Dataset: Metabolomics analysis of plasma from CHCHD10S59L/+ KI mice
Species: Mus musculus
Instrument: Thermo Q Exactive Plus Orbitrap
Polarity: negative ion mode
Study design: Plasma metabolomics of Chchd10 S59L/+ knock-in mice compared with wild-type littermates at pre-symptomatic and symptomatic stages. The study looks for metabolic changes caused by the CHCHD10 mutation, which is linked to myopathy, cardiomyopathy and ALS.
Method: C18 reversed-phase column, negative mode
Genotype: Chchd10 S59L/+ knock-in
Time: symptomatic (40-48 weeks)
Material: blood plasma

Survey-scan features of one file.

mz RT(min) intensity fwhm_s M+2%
128.958 13.20 5.3e4 1 -
367.247 13.20 1.8e5 3 -
193.090 13.21 1.7e5 10 -
115.886 13.21 1.1e5 3 -
112.953 13.21 6.0e4 9 -
740.214 13.21 5.4e4 2 -
476.279 13.22 1.1e5 4 -
399.233 13.22 9.6e4 16 -
601.190 13.22 9.1e4 15 -
524.279 13.22 8.8e4 4 -
527.185 13.22 6.1e4 7 -
100.932 13.22 2.1e5 14 -
435.273 13.22 1.5e5 3 -
500.279 13.22 7.7e4 4 -
401.208 13.23 2.0e5 4 -
398.887 13.23 1.9e5 5 -
469.196 13.23 1.0e5 6 -
405.268 13.23 5.7e4 11 -
357.923 13.23 5.4e4 12 -
466.218 13.23 1.2e5 9 -
159.980 13.24 1.1e5 1 -
497.250 13.24 7.5e4 2 -
116.915 13.24 7.1e4 2 -
298.166 13.24 5.8e4 9 -
475.268 13.25 1.3e5 3 -
511.336 13.25 6.1e4 2 -
295.228 13.25 5.3e4 7 -
399.222 13.25 1.4e5 14 -
234.912 13.25 6.4e4 16 -
386.863 13.25 5.6e4 2 -
533.202 13.26 1.8e5 11 -
115.952 13.26 1.0e5 5 -
311.184 13.26 8.9e4 14 -
388.878 13.26 6.8e4 41 -
371.317 13.26 5.4e4 3 -
146.923 13.26 1.4e5 5 -
465.305 13.26 6.2e4 11 -
328.250 13.27 8.5e4 5 -
401.255 13.27 1.7e5 3 -
854.831 13.27 8.4e4 11 -
358.260 13.28 1.5e5 4 -
380.977 13.28 6.1e4 6 -
286.970 13.28 5.3e4 9 -
257.176 13.29 1.3e5 2 -
444.973 13.29 1.1e5 5 -
115.886 13.29 1.0e5 5 -
138.019 13.29 6.2e4 2 -
321.175 13.29 1.3e5 17 -
383.281 13.29 7.7e4 7 -
577.228 13.29 5.7e4 2 -
351.203 13.30 2.4e5 3 -
277.185 13.30 8.8e4 12 -
388.120 13.30 7.6e4 2 -
565.335 13.30 5.5e4 7 -
296.951 13.30 5.3e4 14 -
662.825 13.30 5.3e4 2 -
399.312 13.30 5.7e4 4 -
112.953 13.31 5.5e4 7 -
313.112 13.31 1.1e5 3 -
342.114 13.31 5.4e4 2 -
136.862 13.31 5.4e4 3 -
167.032 13.31 2.8e5 4 -
235.020 13.31 1.3e5 6 -
313.148 13.31 8.2e4 6 -
547.107 13.31 7.1e4 2 -
343.144 13.31 6.4e4 2 -
411.132 13.31 5.9e4 3 -
325.170 13.32 1.7e5 10 -
385.297 13.32 9.3e4 4 -
505.165 13.32 8.1e4 3 -
314.874 13.32 6.5e4 30 -
499.148 13.32 5.7e4 2 -
565.262 13.32 6.4e4 3 -
564.331 13.33 1.4e5 10 -
252.074 13.33 6.3e4 10 -
443.302 13.33 1.2e5 3 -
560.887 13.33 5.4e4 18 -
114.989 13.34 2.0e5 5 -
209.085 13.34 1.6e5 9 -
425.911 13.34 5.6e4 7 -
115.952 13.34 1.1e5 6 -
138.019 13.34 7.4e4 2 -
360.975 13.34 5.5e4 7 -
309.244 13.35 1.4e5 3 -
483.258 13.35 1.0e5 3 -
298.239 13.35 9.2e4 5 -
271.192 13.35 7.4e4 3 -
459.274 13.35 6.7e4 3 -
123.008 13.35 5.3e4 2 -
146.922 13.35 1.2e5 3 -
505.279 13.35 9.7e4 3 -
367.180 13.35 9.4e4 10 -
370.887 13.35 6.1e4 27 -
608.806 13.35 5.6e4 16 -
527.261 13.36 8.1e4 3 -
466.874 13.36 7.4e4 3 -
368.317 13.36 5.9e4 2 -
532.850 13.36 5.5e4 5 -
468.897 13.36 5.4e4 5 -
129.055 13.36 5.3e4 9 -
145.941 13.37 6.8e4 6 -
285.208 13.37 6.8e4 7 -
229.144 13.37 5.4e4 2 -
127.112 13.38 9.3e4 8 -
651.872 13.38 7.0e4 10 -
353.270 13.38 5.8e4 3 -
448.911 13.38 5.5e4 10 -
173.118 13.38 5.5e4 8 -
100.932 13.38 2.2e5 11 -
101.923 13.38 1.5e5 30 -
222.841 13.38 8.5e4 7 -
577.229 13.38 7.2e4 8 -
130.928 13.39 9.1e4 18 -
116.915 13.39 8.3e4 7 -
662.825 13.39 6.2e4 20 -
112.997 13.39 1.5e5 10 -
454.928 13.40 6.7e4 22 -
112.953 13.40 5.9e4 8 -
150.947 13.40 5.8e4 5 -
146.922 13.40 1.2e5 2 -
115.887 13.40 1.1e5 7 -
740.179 13.40 5.3e4 2 -
129.127 13.41 7.0e4 3 -
371.901 13.41 5.3e4 15 -
114.989 13.42 1.8e5 4 -
443.248 13.42 7.3e4 6 -
376.904 13.42 6.6e4 35 -
509.240 13.43 2.2e5 17 -
115.933 13.43 2.2e5 4 -
638.835 13.43 5.9e4 18 -
243.160 13.43 6.4e4 11 -
134.046 13.43 5.8e4 4 -
283.228 13.43 1.6e5 5 -
146.923 13.43 1.0e5 2 -
411.206 13.43 6.1e4 8 -
100.932 13.44 2.3e5 3 -
417.224 13.44 8.3e4 3 -
407.203 13.44 2.4e5 3 -
349.236 13.44 2.4e5 3 -
452.279 13.44 1.6e5 4 -
475.191 13.44 1.2e5 3 -
486.283 13.45 1.5e5 22 -
298.239 13.45 1.3e5 3 -
497.274 13.45 2.6e5 3 -
367.190 13.45 1.5e5 2 -
543.178 13.45 8.2e4 2 -
565.261 13.46 1.5e5 3 -
407.282 13.46 1.4e5 6 -
311.260 13.46 1.1e5 5 -
146.922 13.46 1.1e5 1 -
489.284 13.46 1.0e5 3 -
401.186 13.46 8.4e4 4 -
435.177 13.46 6.5e4 3 -
469.174 13.46 5.8e4 2 -
371.244 13.46 1.0e5 3 -
342.265 13.47 8.2e4 3 -
511.266 13.47 7.0e4 2 -
251.096 13.47 6.2e4 12 -
146.922 13.48 1.4e5 3 -
405.196 13.48 9.7e4 6 -
417.305 13.48 5.6e4 9 -
468.898 13.48 5.4e4 3 -
114.989 13.48 2.1e5 17 -
404.844 13.48 1.5e5 16 -
397.296 13.48 7.0e4 7 -
281.088 13.48 5.7e4 10 -
413.291 13.49 2.1e5 3 -
279.127 13.49 1.9e5 7 -
708.827 13.49 6.9e4 7 -
112.952 13.49 6.0e4 7 -
435.274 13.50 6.4e4 4 -
427.307 13.50 6.2e4 7 -
337.239 13.50 2.0e5 3 -
336.856 13.50 1.9e5 21 -
399.312 13.50 1.3e5 6 -
115.887 13.50 1.1e5 4 -
780.827 13.50 9.8e4 11 -
608.806 13.50 5.8e4 4 -
560.887 13.50 5.5e4 3 -
206.897 13.50 5.4e4 4 -
100.932 13.51 2.1e5 2 -
343.874 13.51 5.5e4 5 -
553.267 13.51 1.0e5 12 -
455.302 13.51 5.9e4 3 -
532.850 13.51 5.8e4 8 -
405.268 13.51 5.5e4 9 -
287.223 13.52 1.7e5 4 -
606.857 13.52 5.9e4 9 -
401.310 13.52 5.4e4 15 -
327.164 13.52 5.3e4 4 -
299.259 13.52 2.1e5 4 -
298.247 13.52 6.4e4 3 -
492.899 13.52 6.8e4 2 -
193.071 13.52 6.7e4 12 -
365.231 13.52 5.8e4 2 -
572.852 13.53 9.1e4 4 -
848.814 13.53 7.1e4 13 -
355.211 13.53 6.3e4 3 -
636.350 13.53 5.6e4 5 -
465.305 13.53 5.5e4 6 -
